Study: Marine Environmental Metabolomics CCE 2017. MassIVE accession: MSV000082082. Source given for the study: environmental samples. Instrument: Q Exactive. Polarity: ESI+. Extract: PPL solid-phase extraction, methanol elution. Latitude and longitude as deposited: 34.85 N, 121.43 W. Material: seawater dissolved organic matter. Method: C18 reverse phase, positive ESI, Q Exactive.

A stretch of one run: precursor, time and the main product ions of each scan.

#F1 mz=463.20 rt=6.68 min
463.2030,100 447.3467,18 445.1866,25 431.1822,22
431.1307,16 399.1823,16 385.1653,21 367.1558,17
339.1603,20 325.1438,18 321.1490,16 283.1331,18
133.1014,16 107.0857,16

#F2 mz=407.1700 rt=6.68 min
407.1696,100 389.1573,22 375.1449,16 357.1340,15
347.1502,14 343.1547,16 329.1389,19 315.1230,11
311.1277,14 301.1440,16 283.1335,18 269.1177,11
255.1383,13 241.1229,17

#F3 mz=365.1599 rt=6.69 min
365.1589,100 347.1866,27 347.1495,32 333.1333,26
319.1542,24 305.1384,20 301.1430,26 287.1281,31
269.1180,21 259.1331,22 245.1174,24 241.1228,25
227.1071,27 199.1121,23

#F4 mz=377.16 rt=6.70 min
377.1590,100 359.1869,20 359.1489,19 345.1358,13
331.1546,16 317.1394,14 313.1798,14 313.1432,16
299.1277,19 285.1486,13 271.1334,17 253.1224,15
243.1378,13 183.1175,14

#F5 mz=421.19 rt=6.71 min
421.1884,100 403.1767,37 389.1618,23 385.1638,19
375.1803,19 357.1705,18 343.1545,22 315.1583,21
311.1274,18 297.1478,23 283.1325,18 265.1222,17
255.1375,21 241.1233,23

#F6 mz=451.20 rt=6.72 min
447.3481,61 433.1945,72 419.1338,73 401.1643,62
387.1814,60 373.1648,80 355.1542,78 341.1391,64
327.1588,81 313.1427,100 299.1275,73 271.1335,60
145.1012,66 107.0854,61

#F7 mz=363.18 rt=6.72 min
363.1815,100 345.1704,90 345.1335,26 327.1596,28
317.1751,34 303.1593,39 299.1637,39 285.1484,50
285.1126,29 257.1533,29 257.1176,28 239.1431,28
229.1222,26 225.1276,26

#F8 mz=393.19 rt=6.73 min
393.1921,100 375.1818,82 375.1430,61 361.1272,61
357.1707,55 315.1590,67 315.1219,70 301.1433,58
297.1484,65 283.1328,54 273.1119,52 255.1016,51
241.1234,55 227.1074,59

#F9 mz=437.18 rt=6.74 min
437.1817,100 419.1667,22 405.1559,20 391.1762,20
387.1441,20 359.1489,25 345.1345,17 341.1389,20
327.1603,16 327.1233,17 313.1434,19 299.1278,19
281.1168,14 271.1330,16

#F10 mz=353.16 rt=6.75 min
353.1592,100 335.1486,36 321.1338,31 303.1230,27
293.1385,32 289.1434,29 275.1279,53 261.1120,28
247.1331,28 229.1226,36 215.1072,41 201.0912,26
187.1120,34 173.0961,31

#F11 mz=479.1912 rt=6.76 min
479.1914,100 461.1775,19 447.3472,11 447.1644,20
401.1588,12 383.1436,10 369.1345,10 341.1385,13
295.1328,11 281.1176,9 253.1228,9 147.0806,13
109.0649,10 105.0701,12

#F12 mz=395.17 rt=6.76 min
395.1695,100 377.1600,34 363.1465,34 345.1338,30
331.1545,28 317.1387,42 299.1276,30 289.1436,25
285.1123,25 271.1335,32 257.1174,35 243.1384,25
229.1224,37 211.1124,25

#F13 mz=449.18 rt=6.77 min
449.1787,100 447.3479,9 431.1624,11 417.1573,9
403.1743,8 389.1609,8 371.1477,9 357.1340,7
325.1433,8 311.1280,9 297.1484,9 283.1331,8
119.0858,7 107.0856,10

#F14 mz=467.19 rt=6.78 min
449.1821,73 447.3481,82 435.1653,90 417.1538,96
389.1618,87 371.1503,100 357.1318,69 329.1391,90
311.1274,82 297.1120,76 283.1336,82 269.1175,71
241.1234,89 95.0493,71

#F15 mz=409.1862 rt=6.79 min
391.1772,82 377.1172,60 373.1637,58 359.1499,73
331.1544,100 317.1389,55 313.1434,96 299.1274,71
285.1488,77 285.1125,63 271.1331,75 253.1235,56
229.1224,66 211.1121,57

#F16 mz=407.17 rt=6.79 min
407.1695,100 389.1558,20 375.1441,18 361.1646,13
343.1543,12 329.1385,21 315.1594,12 315.1225,12
311.1276,14 301.1437,14 283.1331,18 269.1185,17
255.1388,12 241.1223,14

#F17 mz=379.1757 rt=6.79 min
379.1754,100 361.1653,52 347.1509,28 343.1544,29
319.1544,58 315.1589,34 301.1434,44 283.1328,31
273.1487,30 255.1385,31 241.1233,31 227.1081,27
199.1120,24 171.1173,25

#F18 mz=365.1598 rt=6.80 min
365.1591,100 347.1863,31 347.1495,35 333.1339,25
319.1540,23 305.1385,28 301.1430,22 287.1637,21
287.1279,34 273.1485,23 259.1331,27 241.1226,25
227.1074,24 171.1173,22

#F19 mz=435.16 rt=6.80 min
435.1589,100 417.1975,11 417.1410,8 403.1341,12
399.1836,8 375.1382,7 371.1833,9 357.1336,9
339.1571,9 311.1615,8 297.1455,7 283.1306,8
157.1010,7 107.0857,8

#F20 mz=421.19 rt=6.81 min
421.1894,100 403.1739,36 389.1638,27 385.1628,24
375.1825,21 371.1513,23 361.1655,22 357.1704,23
343.1552,27 325.1434,22 311.1275,22 297.1484,26
283.1329,26 269.1537,22

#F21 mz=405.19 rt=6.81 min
405.1933,100 387.1839,34 373.1279,27 369.1697,26
341.1761,34 327.1595,33 327.1231,29 309.1487,25
299.1639,29 299.1279,26 281.1534,26 267.1383,33
253.1230,28 211.1128,25

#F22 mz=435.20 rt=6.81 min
417.1970,100 403.1351,90 399.1807,52 385.1704,49
357.1714,64 357.1324,59 339.1604,72 311.1641,66
311.1276,50 297.1483,57 297.1124,47 283.1333,54
269.1197,49 109.0650,51

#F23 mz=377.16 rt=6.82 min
377.1588,100 359.1871,19 359.1496,34 345.1363,15
331.1544,20 317.1392,21 299.1644,15 299.1278,22
285.1487,14 271.1335,17 257.1174,16 239.1075,16
229.1222,15 211.1122,15

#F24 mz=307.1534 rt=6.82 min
307.1530,100 289.1799,41 289.1436,36 275.1284,23
261.1489,41 247.1330,26 243.1387,27 229.1226,31
201.1279,24 187.1120,26 173.0964,37 159.1169,28
145.1013,23 121.1013,21

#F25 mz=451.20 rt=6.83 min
447.3475,59 433.1891,86 419.1815,64 419.1330,68
401.1614,61 373.1666,75 359.1516,73 355.1547,100
341.1397,69 327.1595,86 313.1436,66 299.1285,59
295.1319,76 253.1226,68

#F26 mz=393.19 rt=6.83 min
393.1921,100 375.1805,67 375.1428,59 361.1271,54
347.1483,50 343.1542,52 333.1325,52 315.1583,68
315.1215,66 301.1428,50 297.1471,56 269.1532,54
255.1387,66 227.1078,55

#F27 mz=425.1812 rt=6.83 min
407.1680,71 393.1561,73 375.1441,69 347.1499,100
333.1341,74 329.1383,87 315.1222,71 301.1436,63
287.1284,93 273.1124,78 269.1178,71 259.1319,64
255.1020,67 227.1076,77

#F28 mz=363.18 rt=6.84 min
363.1814,100 345.1705,68 327.1598,33 317.1752,35
299.1641,43 285.1487,43 285.1126,28 271.1332,30
257.1541,35 257.1179,30 243.1009,28 229.1223,29
211.1128,27 171.1168,32

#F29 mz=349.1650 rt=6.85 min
349.1648,100 331.1542,45 317.1394,21 313.1428,22
303.1588,42 289.1436,31 285.1488,39 271.1333,33
257.1537,23 243.1379,34 229.1225,26 225.1289,20
211.1121,21 183.1169,20

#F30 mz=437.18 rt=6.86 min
437.1843,100 419.1648,18 405.1544,14 387.1400,14
377.1619,13 359.1497,17 341.1385,17 327.1594,13
327.1250,14 313.1434,17 299.1279,15 253.1221,14
211.1122,13 109.0652,13

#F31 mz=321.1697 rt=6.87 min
321.1691,100 303.1591,44 303.1229,22 285.1487,20
275.1621,22 261.1473,21 261.1129,23 257.1541,30
243.1382,25 215.1433,23 215.1073,23 201.0913,20
187.1117,20 115.0755,64

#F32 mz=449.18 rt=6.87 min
449.1834,100 447.3512,8 431.2189,7 431.1595,8
417.1543,13 371.1479,8 325.1438,7 311.1631,6
311.1273,7 297.1491,6 279.1377,8 241.1226,6
211.1122,8 157.1017,6

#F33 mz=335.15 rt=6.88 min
335.1475,100 317.1753,34 317.1384,32 299.1642,18
289.1798,19 289.1436,25 275.1288,18 271.1675,19
257.1177,23 243.1383,20 229.1227,24 215.1068,18
201.0907,17 157.1013,17

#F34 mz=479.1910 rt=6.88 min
479.1923,100 461.1788,9 447.1658,16 383.1493,9
369.1334,9 341.1389,11 323.1284,9 313.1439,9
253.1226,9 173.0962,9 119.0857,8 109.0650,10
107.0856,8 95.0492,8

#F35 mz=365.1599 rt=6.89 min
365.1586,100 347.1869,21 347.1494,31 333.1335,24
329.1754,18 319.1545,22 305.1387,24 301.1435,21
287.1283,32 259.1335,21 245.1172,22 241.1230,24
227.1075,21 199.1122,22

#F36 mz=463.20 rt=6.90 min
447.3494,88 445.1840,100 431.1712,70 385.1679,93
367.1542,66 339.1608,70 325.1440,84 297.1480,64
293.1537,64 279.1384,63 109.0649,60 107.0857,65
95.0493,63 93.0701,66

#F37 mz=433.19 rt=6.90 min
433.1869,100 415.1737,15 401.1639,14 369.1699,14
355.1549,14 327.1590,10 309.1479,11 295.1317,11
267.1380,9 159.0807,9 149.0961,10 135.0805,9
123.0805,9 119.0857,10

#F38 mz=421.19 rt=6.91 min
421.1886,100 403.1740,35 389.1632,24 375.1843,17
371.1497,18 357.1709,24 343.1554,32 329.1392,20
325.1438,24 297.1484,26 283.1331,19 265.1228,17
255.1372,19 241.1229,25

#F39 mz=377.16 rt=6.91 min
377.1587,100 359.1870,18 359.1494,24 345.1348,16
341.1755,15 331.1541,19 317.1387,17 313.1798,16
313.1437,16 299.1282,20 285.1491,15 271.1335,19
257.1176,16 229.1225,16

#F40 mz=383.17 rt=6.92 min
383.1756,89 365.1598,57 351.1439,62 333.1336,60
305.1383,100 287.1274,73 273.1122,72 259.1336,72
245.1176,95 231.1022,66 227.1080,58 217.1228,61
199.1122,52 157.1014,52

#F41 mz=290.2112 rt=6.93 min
290.2117,97 272.2012,34 255.1753,20 237.1641,39
181.1015,20 143.0858,26 131.0858,85 129.0700,25
117.0701,91 109.1013,20 105.0701,21 95.0857,22
91.0544,100 81.0702,20

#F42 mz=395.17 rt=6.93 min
395.1691,100 377.1566,27 363.1448,28 349.1647,20
345.1345,23 335.1499,21 317.1387,43 303.1232,25
299.1643,20 299.1276,29 271.1335,24 257.1176,27
229.1227,28 215.1070,22

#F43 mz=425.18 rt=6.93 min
375.1438,57 347.1497,100 333.1333,67 329.1381,64
315.1228,64 301.1436,67 287.1276,71 283.1328,63
273.1122,69 269.1173,63 259.1330,58 241.1226,60
227.1075,64 95.0493,55

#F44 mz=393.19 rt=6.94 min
393.1919,100 375.1832,65 361.1259,52 343.1554,42
329.1755,38 315.1596,49 315.1224,53 297.1487,48
287.1277,51 269.1538,50 255.1384,46 255.1019,51
241.1227,45 227.1073,43

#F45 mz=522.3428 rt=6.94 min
522.3434,100 504.3331,18 486.3233,4 434.3269,16
416.3166,7 110.0966,50 105.0702,2 93.0701,3
81.0702,3

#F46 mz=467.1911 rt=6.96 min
467.1909,100 449.1751,21 447.3490,19 435.1681,20
389.1592,24 371.1470,18 329.1409,18 315.1220,18
287.1273,16 283.1330,19 269.1176,17 241.1229,16
211.1127,20 109.0651,17

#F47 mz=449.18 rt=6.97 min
449.1798,100 447.3460,8 431.1610,9 417.1974,7
417.1497,10 371.1469,10 343.1553,7 325.1451,9
311.1280,7 269.1175,8 227.1073,7 215.1074,7
157.1019,7 95.0857,7

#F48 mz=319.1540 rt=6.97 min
319.1540,69 301.1787,13 301.1434,100 283.1330,24
273.1488,27 259.1331,40 259.0970,22 255.1382,64
241.1226,61 227.1437,15 213.1276,33 199.1120,31
195.1172,13 135.0805,14

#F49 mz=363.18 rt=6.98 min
363.1811,100 345.1707,61 331.1191,26 327.1594,36
317.1751,36 303.1597,28 299.1641,38 285.1486,42
257.1537,30 243.1384,29 243.1017,26 239.1432,26
225.1273,27 215.1064,28

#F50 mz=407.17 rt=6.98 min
407.1688,100 389.1540,16 375.1451,16 357.1340,14
347.1501,12 329.1385,19 315.1590,12 301.1430,13
287.1280,10 283.1331,12 269.1178,14 255.1389,12
241.1225,14 227.1069,11

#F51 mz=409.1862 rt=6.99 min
409.1871,100 391.1760,48 377.1612,48 359.1505,52
331.1540,68 317.1381,46 313.1432,60 299.1277,58
285.1486,67 271.1327,65 257.1173,46 243.1011,47
215.1073,49 211.1121,44

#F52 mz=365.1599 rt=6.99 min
365.1583,100 347.1858,28 347.1489,20 333.1335,25
319.1537,19 305.1379,27 301.1431,19 287.1279,31
259.1331,21 245.1176,26 241.1226,21 213.1275,20
199.1119,20 171.1171,18

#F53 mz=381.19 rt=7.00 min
381.1906,68 363.1827,91 349.1271,77 321.1329,74
317.1742,78 303.1586,78 303.1222,94 285.1479,73
261.1115,76 257.1172,73 243.1017,100 229.1225,69
215.1071,88 173.0964,69

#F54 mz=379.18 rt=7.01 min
379.1753,100 361.1649,49 347.1501,29 343.1543,25
319.1544,29 315.1590,38 301.1432,49 283.1331,24
273.1486,32 269.1172,28 255.1378,34 241.1229,40
199.1118,26 171.1167,25

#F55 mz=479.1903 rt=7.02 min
479.1905,100 461.1777,9 447.3484,12 447.1638,12
401.1568,12 369.1333,8 341.1389,9 295.1330,9
267.1374,8 241.1221,9 145.1012,9 119.0856,10
109.0652,9 95.0857,9

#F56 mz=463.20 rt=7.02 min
463.1977,100 447.3472,11 445.1872,14 431.1746,14
413.1597,11 385.1645,17 367.1537,10 339.1587,11
325.1434,12 265.1228,10 237.1273,10 203.1065,10
173.0959,12 93.0699,11

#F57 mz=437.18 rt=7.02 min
437.1844,100 419.2544,26 419.1627,17 405.1538,19
359.1467,20 345.1338,14 341.1391,16 331.1540,16
313.1429,20 299.1277,22 257.1169,15 239.1079,15
227.1071,16 86.0966,18

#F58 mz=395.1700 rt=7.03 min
395.1693,100 377.1571,34 363.1430,32 345.1335,30
331.1540,25 317.1386,45 303.1229,27 299.1274,31
289.1432,27 285.1120,26 271.1329,34 257.1175,38
229.1223,34 215.1065,28

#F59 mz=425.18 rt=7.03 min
407.1684,66 393.1541,78 375.1451,68 347.1500,89
333.1342,66 329.1385,88 315.1224,100 287.1277,76
283.1326,66 269.1172,74 259.1331,77 255.1011,67
241.1228,78 227.1072,69

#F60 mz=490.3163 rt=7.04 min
490.3170,100 472.3060,37 416.3167,9 110.0966,75
93.0701,3

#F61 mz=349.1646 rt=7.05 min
349.1644,100 331.1540,40 317.1399,23 303.1588,36
289.1434,22 285.1486,30 271.1330,38 257.1156,22
243.1381,34 229.1215,28 225.1276,21 215.1072,26
211.1120,20 157.1014,22

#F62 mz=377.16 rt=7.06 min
377.1584,100 359.1868,19 359.1487,20 345.1346,13
331.1539,16 317.1386,19 299.1639,15 299.1277,18
271.1329,16 257.1175,17 239.1074,16 225.1286,13
211.1125,13 183.1174,13

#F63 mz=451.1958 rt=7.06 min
447.3483,93 433.1887,96 419.1809,76 419.1328,89
373.1679,100 359.1496,74 355.1528,90 341.1389,81
327.1594,80 313.1429,80 299.1276,76 253.1232,76
229.1223,72 199.1122,72

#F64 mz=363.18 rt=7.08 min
363.1803,100 345.1703,66 327.1592,28 317.1747,38
303.1592,29 299.1641,42 285.1483,41 285.1124,26
271.1336,27 267.1378,24 257.1535,31 225.1276,28
215.1071,30 171.1166,24

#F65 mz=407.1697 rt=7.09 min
407.1692,100 389.1546,15 375.1431,19 347.1497,14
329.1750,12 329.1388,18 315.1228,11 311.1272,10
301.1435,11 297.1126,10 283.1328,10 269.1539,12
269.1176,12 241.1234,11

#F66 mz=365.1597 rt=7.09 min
365.1593,100 347.1866,24 347.1494,28 333.1347,27
329.1749,20 319.1541,21 305.1415,23 287.1278,30
273.1129,19 259.1321,19 245.1167,23 241.1223,22
227.1077,25 199.1119,24

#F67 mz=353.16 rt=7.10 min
353.1577,100 335.1488,12 321.1325,14 303.1227,12
293.1378,12 275.1277,18 261.1118,12 257.1175,10
247.1329,10 243.1019,11 233.1176,11 229.1226,12
215.1072,17 187.1120,11

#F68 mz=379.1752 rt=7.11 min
379.1746,100 361.1649,53 333.1697,24 319.1544,28
315.1588,34 301.1434,47 287.0862,30 283.1331,33
273.1483,29 255.1381,31 241.1228,29 227.1070,26
213.1272,25 199.1125,27

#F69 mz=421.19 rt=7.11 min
421.1867,100 403.1745,23 389.1629,23 371.1495,14
357.1700,14 343.1548,15 325.1440,15 315.1588,14
311.1277,14 297.1480,16 283.1329,19 269.1174,15
255.1382,15 241.1230,14

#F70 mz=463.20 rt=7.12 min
463.2007,100 447.3482,12 445.1810,14 431.1743,15
385.1654,15 367.1542,12 325.1437,11 307.1323,11
293.1535,11 265.1221,12 123.0806,11 119.0860,12
109.0650,11 107.0856,10

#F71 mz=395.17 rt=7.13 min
395.1685,100 377.1573,31 363.1450,34 345.1335,27
335.1494,27 317.1383,49 303.1228,26 299.1276,34
285.1123,32 271.1332,28 257.1177,34 229.1222,30
215.1074,27 173.0963,26

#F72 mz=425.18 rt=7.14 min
393.1534,81 375.1439,68 347.1497,86 333.1335,61
329.1381,76 315.1227,77 305.1390,67 287.1280,100
273.1118,66 269.1175,60 255.1019,76 245.1168,59
241.1234,66 227.1075,69

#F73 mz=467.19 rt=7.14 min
467.1914,100 447.3438,19 435.1671,21 389.1565,17
371.1487,18 357.1335,17 329.1390,23 311.1275,20
297.1484,17 297.1115,19 283.1332,21 269.1168,17
119.0856,17 109.0648,18

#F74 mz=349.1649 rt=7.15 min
349.1642,100 331.1909,17 331.1539,28 317.1394,17
303.1590,24 289.1437,20 285.1489,19 271.1330,24
257.1539,16 257.1165,15 243.1379,23 229.1219,21
171.1172,14 143.0858,13

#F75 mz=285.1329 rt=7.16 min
253.1071,76 239.0914,24 225.1123,100 221.0812,38
207.1019,13 193.0861,42 179.0705,95 175.0756,15
165.0911,18 151.0755,23 149.0963,13 147.0806,17
119.0857,9 105.0700,13

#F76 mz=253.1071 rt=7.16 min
225.1121,97 221.1173,55 193.1222,42 193.0859,80
179.1066,59 179.0705,100 165.0912,35 161.0962,41
151.0756,52 147.0806,39 139.0755,58 133.1013,32
119.0857,49 105.0700,39

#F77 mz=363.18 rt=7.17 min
363.1808,100 345.1706,61 331.1554,24 327.1594,25
317.1752,40 303.1593,32 299.1639,39 285.1484,40
285.1127,25 271.1679,26 257.1542,29 243.1377,26
239.1442,23 157.1012,28

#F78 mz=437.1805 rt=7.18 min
437.1840,100 405.1524,16 391.1741,12 387.1411,13
359.1481,16 341.1388,14 313.1430,14 299.1275,18
281.1168,14 271.1332,13 257.1176,12 253.1245,12
239.1073,12 135.0803,12

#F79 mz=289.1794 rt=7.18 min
289.1790,100 271.1691,36 231.1382,77 229.1582,21
219.1383,14 213.1277,24 205.1225,15 189.1277,15
187.1119,15 185.1326,12 171.1171,11 163.1118,10
135.0806,10 85.0650,13

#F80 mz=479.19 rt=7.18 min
479.1888,100 461.1716,13 447.3466,14 447.1622,13
435.2023,16 401.1591,9 323.1274,9 253.1226,9
159.1493,19 143.0857,12 135.0804,9 128.1074,16
107.0857,8 95.0858,8

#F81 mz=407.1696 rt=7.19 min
407.1687,100 389.2034,13 389.1527,16 375.1442,18
371.1859,13 357.1321,12 347.1495,14 329.1387,18
311.1277,12 301.1436,13 283.1329,14 269.1188,13
241.1232,14 227.1065,11

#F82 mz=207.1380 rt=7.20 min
207.1382,67 189.1275,100 165.1275,24 151.0756,21
147.1169,35 147.0806,56 139.1118,96 133.0649,28
121.1013,50 119.0857,34 109.0649,29 107.0856,22
105.0700,19 97.0649,29

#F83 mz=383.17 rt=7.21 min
365.1609,53 351.1438,63 333.1339,80 319.1544,49
305.1378,89 291.1228,71 287.1275,64 273.1117,88
259.1336,67 245.1173,100 231.1018,77 227.1074,73
217.1225,54 203.1072,55

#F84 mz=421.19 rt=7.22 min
421.1871,100 403.1720,25 389.1595,20 371.1501,15
357.1703,13 343.1544,23 325.1431,18 315.1583,13
311.1267,15 297.1479,18 283.1327,17 265.1219,14
255.1382,16 227.1062,14

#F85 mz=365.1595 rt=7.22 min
365.1584,100 347.1863,30 347.1487,22 333.1337,23
329.1751,25 319.1544,25 287.1277,29 259.1330,27
245.1170,20 241.1221,23 227.1071,23 199.1117,20
171.1171,21 107.0854,21

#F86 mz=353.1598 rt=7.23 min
353.1587,100 335.1828,34 321.1329,32 303.1223,37
293.1385,44 275.1277,56 261.1125,36 243.1014,36
233.1171,40 229.1223,37 215.1069,45 201.0912,37
187.1118,40 173.0963,41

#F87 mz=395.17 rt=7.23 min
395.1688,100 377.1556,24 363.1438,33 345.1339,22
317.1383,36 303.1223,23 299.1276,24 289.1430,24
285.1118,25 271.1328,26 257.1172,32 229.1222,28
215.1075,26 173.0964,21

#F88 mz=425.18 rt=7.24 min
425.1854,100 393.1550,27 375.1417,24 365.1618,25
347.1497,37 333.1333,26 315.1225,35 301.1430,30
287.1274,35 273.1122,34 269.1170,28 241.1226,30
199.1122,27 173.0965,24

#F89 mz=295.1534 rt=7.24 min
295.1527,100 277.1433,22 263.1272,24 237.1121,45
235.1328,38 221.1173,57 217.1229,33 205.0862,64
203.1068,62 177.0912,89 175.1119,30 153.0912,50
131.0855,23 107.0856,24

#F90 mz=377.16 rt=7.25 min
377.1579,100 359.1862,19 359.1486,22 345.1712,11
345.1340,17 331.1532,15 317.1382,12 299.1640,14
299.1275,17 257.1176,15 243.1375,12 239.1077,11
229.1226,13 137.0599,15

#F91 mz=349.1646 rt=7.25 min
349.1639,100 331.1906,25 331.1537,29 317.1389,19
303.1590,29 289.1436,21 285.1484,26 271.1328,24
257.1165,19 243.1380,29 229.1221,24 215.1070,18
211.1122,18 183.1172,16
